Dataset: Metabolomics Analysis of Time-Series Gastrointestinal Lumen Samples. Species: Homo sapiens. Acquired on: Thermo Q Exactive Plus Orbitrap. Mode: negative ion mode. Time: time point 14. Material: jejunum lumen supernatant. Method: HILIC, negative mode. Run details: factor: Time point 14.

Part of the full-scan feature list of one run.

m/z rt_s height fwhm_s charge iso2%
263.1028 362 5.3e5 3 1 -
239.0549 362 2.2e5 6 1 -
262.6194 362 1.6e5 2 2 -
596.1466 362 8.7e4 15 - -
325.9348 362 8.1e4 10 - -
508.0298 362 7.5e4 19 - -
721.3639 363 1.7e5 2 1 -
489.2691 364 1.7e5 2 1 -
491.2273 364 1.1e5 2 1 -
218.1035 364 2.5e5 3 1 -
94.9791 365 6.1e5 2 - -
140.9845 365 1.0e5 27 - -
368.1335 365 5.5e5 2 1 -
414.1393 365 3.0e5 2 1 -
328.1609 365 2.7e5 2 2 -
404.1104 365 1.7e5 2 1 27
510.2515 365 8.9e4 2 1 -
473.1437 365 3.8e5 3 1 6
338.1478 365 2.4e5 2 1 28
277.0238 365 1.3e5 2 - -
433.1125 365 8.7e4 28 - -
463.0902 365 7.4e4 3 1 -
723.3796 366 4.3e5 2 1 -
549.1459 366 2.4e5 3 1 -
363.0796 366 1.5e5 2 - -
87.0072 366 8.8e4 8 - -
180.0513 366 2.5e5 3 1 -
413.2756 366 1.3e5 2 - -
132.8662 367 6.0e5 14 - -
465.2478 367 1.2e5 3 1 -
355.1024 367 8.1e4 7 - -
61.9868 368 1.8e5 2 - -
339.0920 368 8.7e4 4 - -
190.9271 368 7.8e4 41 - -
226.0476 368 3.6e5 4 - -
293.0869 368 2.1e5 3 1 -
236.0765 368 1.8e5 4 1 -
329.0634 368 1.5e5 4 1 26
228.0440 368 1.0e5 3 - -
162.8376 368 7.7e4 13 - -
215.0315 369 4.2e5 8 - -
229.0706 369 3.3e5 4 1 -
383.0737 369 1.1e5 3 1 33
528.2983 369 6.0e5 2 1 5
243.0500 369 2.0e5 6 1 -
179.0547 369 1.6e5 12 - -
173.0440 369 1.4e5 23 - -
228.0496 369 8.3e4 3 - -
117.0541 369 7.5e4 4 - -
159.0284 370 3.3e5 4 - -
217.0285 370 1.4e5 7 - -
275.1030 370 1.3e5 4 1 -
443.1908 370 2.2e5 3 1 -
167.0370 370 7.4e4 3 - -
307.1056 370 7.4e4 3 - -
186.0394 370 7.4e4 4 - -
553.2276 371 8.3e4 3 1 -
142.0242 371 3.2e5 2 - -
528.2621 371 3.0e5 2 1 -
337.0918 372 5.4e5 5 1 -
191.0547 372 3.6e5 34 1 -
279.1470 372 1.5e5 3 1 35
495.2947 372 8.3e4 2 1 -
493.2428 372 3.9e5 2 1 5
232.9300 372 1.1e5 41 - -
140.9845 372 9.9e4 5 - -
87.0071 372 7.8e4 3 - -
241.0707 373 2.9e5 4 1 -
595.2130 373 8.3e4 2 1 -
455.2133 373 8.9e4 1 1 -
255.0863 373 7.6e4 3 - -
328.1608 374 2.2e5 2 2 -
263.0795 374 1.9e5 2 - -
191.0183 374 1.1e5 6 - -
500.2770 375 2.0e5 3 - -
652.3331 375 1.8e5 1 - -
692.4112 375 1.8e5 2 - -
564.2261 375 2.0e5 2 1 -
116.5764 375 1.2e5 3 - -
467.0723 375 2.2e5 2 - -
461.5543 375 1.9e5 2 - -
527.2949 376 1.1e5 2 - -
116.3282 376 3.5e5 3 - -
532.2882 376 1.6e5 1 - -
526.2463 377 1.5e5 2 - -
122.0845 377 1.4e5 1 - -
287.6106 377 1.4e5 2 - -
128.5735 377 5.7e5 2 - -
514.4959 377 4.5e5 2 - -
128.8213 377 3.4e5 2 - -
514.0564 377 3.1e5 1 - -
128.8243 377 1.7e5 2 - -
262.6193 377 1.2e5 1 - -
514.0822 378 1.6e5 1 - -
65.0129 378 2.2e5 13 - -
515.5007 378 1.2e5 2 - -
496.2720 378 1.1e5 1 - -
134.8930 378 9.5e4 2 - -
446.2891 378 9.3e4 1 - -
75.0072 378 9.5e4 22 - -
582.2706 378 7.6e4 3 - -
132.8662 378 4.9e5 1 - -
162.8375 379 3.1e5 1 - -
160.8404 379 3.1e5 2 - -
164.8346 379 1.4e5 1 - -
257.8181 379 9.3e4 1 - -
197.8066 379 8.1e4 1 - -
169.8324 379 1.3e5 1 - -
167.8352 379 1.1e5 2 - -
284.9699 379 9.8e4 2 - -
255.8211 379 9.6e4 1 - -
195.8094 379 7.7e4 1 - -
448.3055 379 2.0e5 15 - -
269.0658 379 1.8e5 3 - -
224.0553 379 1.2e5 3 - -
185.0441 380 3.1e5 6 1 -
100.9320 380 3.0e5 2 - -
532.2877 380 9.8e4 6 1 -
61.9868 380 1.2e5 4 - -
132.8662 381 5.8e5 2 - -
89.0228 381 5.1e5 4 1 4
512.2669 381 3.0e5 2 1 -
261.0871 381 2.4e5 4 1 -
275.1128 381 2.0e5 17 1 -
257.0657 381 1.2e5 6 1 -
140.9844 381 9.5e4 4 - -
312.1079 381 8.2e4 3 1 -
184.0793 382 2.2e5 3 - -
316.1657 382 1.4e5 3 1 -
667.3447 382 1.3e5 2 1 -
550.2439 382 1.2e5 3 1 -
462.2848 383 2.9e5 3 1 -
431.2286 383 1.3e5 5 1 -
61.9868 383 1.2e5 1 - -
216.0865 383 4.1e5 7 1 -
199.0599 383 3.4e5 8 - -
170.9954 383 1.5e5 3 - -
285.0970 383 1.1e5 4 1 -
267.0726 384 9.9e4 3 - -
387.2026 384 9.0e4 2 1 -
116.9269 385 2.3e5 6 - -
441.1236 385 1.1e5 3 1 -
112.9840 386 3.5e5 8 - -
431.0948 386 8.7e4 2 1 25
61.9868 386 1.7e5 1 - -
757.2715 386 1.1e5 2 1 -
200.0551 386 1.7e5 10 - -
500.2668 386 1.4e5 2 1 -
128.0337 386 1.2e5 4 - -
519.0766 386 8.4e4 2 1 -
87.0072 386 7.8e4 13 - -
397.2079 387 1.4e5 2 1 -
217.0342 387 1.1e5 32 - -
235.0812 387 7.7e4 7 - -
215.0316 387 2.1e5 15 - -
261.1269 387 2.8e5 3 1 5
157.0352 387 1.3e5 21 - -
371.0738 387 8.7e4 3 - -
600.2268 388 8.4e4 2 1 -
498.2879 388 7.6e4 3 1 -
578.2449 388 5.2e5 2 1 9
116.9269 388 2.7e5 2 - -
289.6161 388 1.1e5 2 2 -
140.9845 389 1.0e5 9 - -
462.2850 389 9.2e4 3 - -
203.0661 389 2.3e5 3 1 14
329.0634 389 1.7e5 3 1 -
339.0918 389 1.6e5 3 1 -
179.0547 389 9.7e4 33 - -
116.9269 390 2.9e5 2 - -
61.9868 390 1.9e5 4 - -
331.0670 390 1.2e5 3 1 -
311.0695 390 3.1e5 3 1 6
182.0267 390 1.4e5 3 1 -
61.9868 391 1.9e5 1 - -
465.1863 391 7.9e4 3 1 -
187.9405 391 3.9e5 31 - -
210.0760 391 1.8e5 3 1 -
369.1071 391 1.5e5 26 - -
343.1023 391 7.6e4 4 - -
555.1704 391 1.1e5 2 1 -
115.9191 391 1.6e5 14 - -
627.1851 391 8.9e4 3 1 -
165.0178 392 8.3e4 30 - -
233.0656 392 9.4e4 29 - -
112.9840 392 4.0e5 1 - -
61.9868 392 2.1e5 1 - -
295.0514 392 1.6e5 3 1 36
115.9191 392 1.5e5 1 - -
257.0424 393 7.4e4 5 - -
524.2979 393 4.6e5 2 1 5
232.9303 393 1.3e5 31 - -
334.1220 393 1.2e5 2 1 -
140.9845 393 1.0e5 17 - -
191.0184 393 9.4e4 33 - -
508.0299 393 8.4e4 24 - -
61.9868 394 1.9e5 2 - -
381.0485 394 1.8e5 2 1 -
302.1500 395 3.9e5 2 1 -
549.1460 395 2.3e5 3 1 7
363.0798 395 1.0e5 2 1 -
215.0548 395 7.5e4 9 - -
565.3002 396 1.4e5 2 1 -
61.9868 396 1.9e5 2 - -
87.0072 396 7.6e4 4 - -
481.2429 396 1.6e5 3 1 -
112.9840 397 4.2e5 5 1 -
193.0354 397 1.6e5 3 1 -
253.0708 397 1.5e5 4 - -
247.0272 397 8.7e4 3 1 -
61.9868 398 2.0e5 4 - -
116.9269 398 3.3e5 4 - -
115.9191 398 1.7e5 8 - -
611.3787 398 1.3e5 2 1 9
189.0292 398 1.3e5 3 - -
187.0234 398 1.1e5 7 - -
574.3233 399 1.9e5 2 1 3
599.3192 399 1.5e5 2 1 -
203.0661 399 1.0e5 4 - -
266.0886 399 7.9e4 2 - -
596.1470 399 6.1e5 4 1 -
566.1360 399 9.3e4 3 - -
142.0242 399 4.7e5 4 1 3
457.0809 399 4.2e5 3 1 -
140.0086 399 3.0e5 4 1 -
116.9269 400 3.4e5 3 - -
229.0334 400 1.3e5 4 - -
75.0072 400 8.5e4 1 - -
97.0027 400 1.6e5 4 - -
296.0239 400 7.7e4 4 - -
235.0714 400 2.0e5 4 1 -
396.0920 400 1.8e5 9 - -
371.0738 400 2.1e5 3 1 31
229.0707 401 3.2e5 3 1 -
462.1756 401 1.2e5 3 1 -
493.1454 401 7.8e4 2 1 -
395.0614 402 1.8e5 3 1 -
350.1842 402 1.1e5 3 1 28
61.9868 402 1.9e5 3 - -
314.2076 402 1.8e5 3 1 -
571.2875 403 1.9e5 2 1 -
201.0868 403 1.5e5 4 1 -
411.2601 403 1.0e5 3 1 -
227.1026 403 2.4e5 4 1 -
387.0710 403 1.5e5 2 1 -
363.1638 403 1.9e5 2 2 -
139.0245 403 1.4e5 2 - -
112.9840 404 4.3e5 7 1 -
227.0550 404 7.8e4 14 - -
411.0754 405 3.5e5 6 - -
159.0284 405 3.2e5 4 1 -
259.0748 405 1.4e5 3 1 -
213.0393 405 1.1e5 3 - -
129.0177 405 9.2e4 33 - -
116.9269 405 3.4e5 1 - -
139.0246 405 1.9e5 4 - -
300.1919 406 1.9e5 2 1 -
112.9840 406 4.4e5 3 - -
494.3110 406 1.4e5 2 1 -
217.0705 406 9.1e4 25 - -
263.1393 407 5.2e5 2 1 -
183.0146 407 2.3e5 4 1 -
61.9868 407 2.0e5 3 - -
327.1340 407 1.5e5 2 1 -
448.1599 407 1.1e5 2 1 -
265.1316 407 9.0e4 6 1 -
162.8376 408 3.1e5 14 - -
578.3181 408 8.3e4 2 1 -
134.8636 408 5.3e5 34 - -
213.8785 408 1.1e5 4 - -
315.8323 408 8.6e4 2 - -
94.9235 409 1.6e5 1 - -
169.8325 409 1.4e5 2 - -
134.8930 409 1.3e5 1 - -
167.8353 409 1.3e5 2 - -
297.8680 409 1.2e5 2 - -
261.8915 409 1.7e5 2 - -
219.8442 409 1.6e5 3 - -
256.8210 409 1.5e5 3 - -
253.8259 409 1.4e5 3 - -
263.8885 409 1.1e5 2 - -
299.8650 409 1.0e5 2 - -
123.9005 409 8.0e4 8 - -
221.9017 409 3.6e5 3 - -
205.8384 409 3.5e5 2 - -
207.8355 409 3.0e5 2 - -
660.3410 409 2.1e5 3 1 -
289.0559 409 1.9e5 7 1 -
258.8180 409 1.4e5 3 1 29
177.9115 409 1.2e5 3 - -
223.8989 409 1.1e5 3 - -
221.8413 409 1.1e5 3 - -
485.1652 409 1.0e5 4 1 -
209.8325 409 9.2e4 2 - -
150.8851 409 8.9e4 2 - -
152.8822 409 8.7e4 2 - -
111.0072 409 8.5e4 3 - -
179.8391 409 8.1e4 2 - -
355.1021 409 8.0e4 6 - -
125.8715 409 7.9e4 2 - -
261.8123 409 7.8e4 3 - -
353.0871 410 3.7e5 3 - -
515.1179 410 3.7e5 3 1 3
493.1451 410 2.8e5 2 1 -
366.0818 410 2.7e5 3 1 -
271.0815 410 2.6e5 32 1 -
403.0786 410 2.4e5 3 1 29
70.9445 410 2.3e5 1 - -
402.1199 410 1.5e5 2 1 -
511.2901 410 1.5e5 2 - -
487.1232 410 1.4e5 3 1 -
163.8380 410 1.3e5 3 - -
237.0394 410 1.2e5 3 1 -
395.0969 410 1.2e5 3 - -
75.0072 410 1.1e5 13 - -
329.0635 410 9.3e4 3 - -
138.0181 410 9.0e4 22 - -
213.0505 410 8.6e4 2 - -
247.0813 410 8.3e4 15 - -
433.1124 410 7.5e4 3 1 -
335.0762 410 7.4e4 3 - -
210.9301 410 4.9e5 2 - -
153.8670 410 4.8e5 3 - -
162.8408 410 4.1e5 3 1 86
166.8342 410 2.1e5 3 - -
509.2738 410 1.9e5 3 1 -
159.8437 410 1.8e5 3 - -
286.9110 410 1.4e5 2 - -
187.0365 410 1.1e5 3 - -
212.9262 410 8.9e4 2 - -
96.9680 411 1.6e5 3 - -
194.9045 411 1.2e5 3 - -
209.9329 411 1.2e5 2 - -
311.0760 411 9.0e4 3 - -
178.0493 411 7.7e4 3 - -
70.9445 411 4.4e5 2 - -
72.9415 411 3.6e5 3 - -
172.9565 411 2.6e5 2 - -
236.9285 411 2.1e5 2 - -
330.9178 411 1.4e5 2 1 46
135.8932 411 1.4e5 9 - -
312.9074 411 1.1e5 2 1 52
236.0778 411 1.0e5 2 - -
332.1241 411 9.5e4 2 - -
139.9973 411 9.4e4 3 - -
276.9769 411 8.4e4 2 - -
191.8150 411 8.2e4 4 - -
252.9406 411 7.9e4 4 - -
200.9518 411 7.9e4 2 - -
74.9386 411 7.5e4 7 - -
238.9255 411 7.5e4 2 - -
198.9529 412 1.0e5 4 - -
132.9219 412 9.5e4 4 - -
293.1498 412 4.1e5 4 1 -
329.1262 412 9.7e4 4 1 35
82.9703 413 2.4e5 4 - -
82.9525 413 1.1e5 2 - -
80.9733 413 5.1e5 4 - -
70.9445 413 3.1e5 2 - -
72.9415 414 3.2e5 4 - -
153.8670 414 5.3e5 5 - -
164.8378 414 4.0e5 2 - -
155.8641 414 3.8e5 4 - -
82.9525 414 2.1e5 3 - -
166.8330 414 1.9e5 4 - -
286.9109 414 1.8e5 2 - -
209.9329 414 1.3e5 2 - -
194.9045 414 1.1e5 2 - -
212.9261 414 1.1e5 2 - -
288.9073 414 1.0e5 2 - -
249.0606 414 9.9e4 2 - -
204.0289 414 9.3e4 3 - -
369.0815 414 9.3e4 3 1 -
168.8308 414 8.8e4 2 - -
174.9520 414 7.8e4 2 - -
156.8457 414 7.7e4 3 - -
337.0918 415 4.8e5 4 1 -
182.0305 415 3.3e5 8 - -
70.9445 415 3.0e5 3 - -
158.8453 415 2.4e5 6 - -
161.8408 415 2.2e5 4 - -
136.8615 415 2.0e5 9 - -
173.0440 415 2.0e5 9 - -
96.9205 415 1.5e5 4 - -
495.2222 415 9.8e4 2 - -
311.0761 415 8.4e4 4 - -
388.0793 415 3.4e5 3 1 31
515.1179 415 2.7e5 6 1 -
219.8442 415 2.4e5 5 - -
253.8258 415 2.1e5 5 - -
258.8179 415 2.1e5 5 1 36
256.8210 415 2.0e5 5 - -
403.0785 415 1.8e5 3 1 27
195.0497 415 1.7e5 4 - -
169.8325 415 1.6e5 3 - -
221.8412 415 1.5e5 5 - -
261.8122 415 1.3e5 5 - -
167.8353 415 1.2e5 3 - -
170.8317 415 1.2e5 8 - -
289.0920 415 1.1e5 8 - -
